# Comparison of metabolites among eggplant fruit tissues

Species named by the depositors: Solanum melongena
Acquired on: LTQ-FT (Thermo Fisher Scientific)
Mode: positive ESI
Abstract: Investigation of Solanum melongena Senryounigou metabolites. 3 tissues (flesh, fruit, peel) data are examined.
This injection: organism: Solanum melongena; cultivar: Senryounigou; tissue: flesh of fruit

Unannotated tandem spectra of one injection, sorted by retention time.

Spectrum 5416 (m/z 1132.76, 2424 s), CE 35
# dominant, > 30 %
1101.45
# minor, ≤ 10 %
665.20 892.33 1043.71 1083.63 1102.45

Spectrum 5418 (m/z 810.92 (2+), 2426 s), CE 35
# dominant, > 30 %
680.11 736.66
# intermediate, 10–30 %
665.93 666.54 681.03 722.44 737.61 788.17 1164.60 1165.71

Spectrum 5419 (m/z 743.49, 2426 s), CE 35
# dominant, > 30 %
571.51
# intermediate, 10–30 %
335.20 598.45 599.56 600.74 601.67 602.51 629.22 684.21 725.16

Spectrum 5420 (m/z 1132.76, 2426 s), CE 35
# dominant, > 30 %
1101.47
# minor, ≤ 10 %
1043.65

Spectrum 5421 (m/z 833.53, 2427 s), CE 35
# dominant, > 30 %
573.42
# intermediate, 10–30 %
802.58 809.28
# minor, ≤ 10 %
313.33 317.30 554.42 597.71 785.17 815.44 816.88

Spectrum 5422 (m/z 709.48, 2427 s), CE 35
# dominant, > 30 %
595.58 596.52 597.55
# intermediate, 10–30 %
598.59
# minor, ≤ 10 %
317.39 614.84 690.63

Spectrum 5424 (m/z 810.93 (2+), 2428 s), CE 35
# dominant, > 30 %
680.24 736.67
# intermediate, 10–30 %
666.07 722.73 737.61 1065.54 1164.61 1165.60
# minor, ≤ 10 %
788.01 1221.63

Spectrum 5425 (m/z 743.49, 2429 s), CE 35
# dominant, > 30 %
571.50
# intermediate, 10–30 %
335.49 599.60 600.98 601.78 607.18 629.39 693.80 725.07
# minor, ≤ 10 %
656.04

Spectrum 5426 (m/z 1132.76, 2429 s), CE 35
# dominant, > 30 %
1101.44
# minor, ≤ 10 %
665.21 1043.50 1102.50

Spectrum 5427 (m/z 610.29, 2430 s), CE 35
# dominant, > 30 %
397.28 448.31
# intermediate, 10–30 %
195.15 365.27 368.23 396.42 398.30 436.26 449.27 577.35

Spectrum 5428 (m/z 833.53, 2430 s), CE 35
# dominant, > 30 %
573.53
# minor, ≤ 10 %
313.43 317.28 622.54 682.61 738.31 752.35 802.37 810.14 815.05

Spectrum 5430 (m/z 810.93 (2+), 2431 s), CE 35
# dominant, > 30 %
680.11 736.65
# intermediate, 10–30 %
666.19 681.04 722.67 737.55 1164.57
# minor, ≤ 10 %
1065.58 1165.59 1221.71

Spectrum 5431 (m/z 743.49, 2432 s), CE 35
# dominant, > 30 %
571.56
# intermediate, 10–30 %
599.57 601.49 725.39
# minor, ≤ 10 %
335.43 479.21 598.49 602.46 607.49 629.57

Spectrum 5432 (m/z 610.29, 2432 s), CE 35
# dominant, > 30 %
397.25 448.31
# intermediate, 10–30 %
195.07 365.29 398.30 436.25 449.31 577.34
# minor, ≤ 10 %
368.36 578.37

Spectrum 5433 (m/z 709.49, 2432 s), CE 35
# dominant, > 30 %
595.46 596.51 597.52
# intermediate, 10–30 %
598.54
# minor, ≤ 10 %
315.23 317.58 337.31

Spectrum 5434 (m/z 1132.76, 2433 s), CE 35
# dominant, > 30 %
1101.46
# minor, ≤ 10 %
665.40 1043.53

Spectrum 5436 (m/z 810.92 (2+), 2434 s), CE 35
# dominant, > 30 %
680.53 736.62
# intermediate, 10–30 %
666.08 679.80 722.69 737.61 1065.59 1164.54 1165.61
# minor, ≤ 10 %
788.64

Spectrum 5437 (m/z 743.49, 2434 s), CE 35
# dominant, > 30 %
571.43
# intermediate, 10–30 %
599.66 601.70 656.00
# minor, ≤ 10 %
602.97 629.88 631.47 656.76 693.42 725.28

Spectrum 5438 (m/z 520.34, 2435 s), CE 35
# dominant, > 30 %
184.16 502.43
# intermediate, 10–30 %
503.52
# minor, ≤ 10 %
185.22

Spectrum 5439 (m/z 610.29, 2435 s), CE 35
# dominant, > 30 %
397.30 448.24
# intermediate, 10–30 %
195.13 365.28 368.29 396.58 398.29 436.26 449.26 577.32

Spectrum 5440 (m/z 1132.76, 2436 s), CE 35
# dominant, > 30 %
1101.54
# minor, ≤ 10 %
665.53 892.47 1043.43 1102.63

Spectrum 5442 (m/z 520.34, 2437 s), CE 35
# dominant, > 30 %
184.10 502.41
# intermediate, 10–30 %
503.50
# minor, ≤ 10 %
185.23

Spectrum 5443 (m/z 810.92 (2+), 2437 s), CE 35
# dominant, > 30 %
680.12 736.69
# intermediate, 10–30 %
666.18 722.71 737.63 788.19 1164.67
# minor, ≤ 10 %
681.10 1065.61 1165.62

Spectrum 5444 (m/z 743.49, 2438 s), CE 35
# dominant, > 30 %
571.60
# intermediate, 10–30 %
599.47 601.65 607.23 693.54 725.30
# minor, ≤ 10 %
311.51 335.39 598.68 602.44

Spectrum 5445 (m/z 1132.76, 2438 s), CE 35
# dominant, > 30 %
1101.47
# minor, ≤ 10 %
892.49 1043.49 1102.74

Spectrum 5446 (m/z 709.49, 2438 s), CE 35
# dominant, > 30 %
595.48 596.49 597.50
# intermediate, 10–30 %
598.59
# minor, ≤ 10 %
317.39 690.76

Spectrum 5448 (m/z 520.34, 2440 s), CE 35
# dominant, > 30 %
184.11 502.40
# intermediate, 10–30 %
503.39
# minor, ≤ 10 %
185.13

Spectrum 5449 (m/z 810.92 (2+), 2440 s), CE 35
# dominant, > 30 %
680.13 736.67
# intermediate, 10–30 %
666.22 681.00 722.63 737.62 788.15 1164.65 1165.66
# minor, ≤ 10 %
1065.54

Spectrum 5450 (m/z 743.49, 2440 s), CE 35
# dominant, > 30 %
571.55
# intermediate, 10–30 %
598.63 599.57 601.49 629.52 693.40 694.01 724.93 725.56
# minor, ≤ 10 %
600.46

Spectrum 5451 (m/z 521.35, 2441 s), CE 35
# dominant, > 30 %
184.14 502.39
# intermediate, 10–30 %
503.43
# minor, ≤ 10 %
185.24 504.54
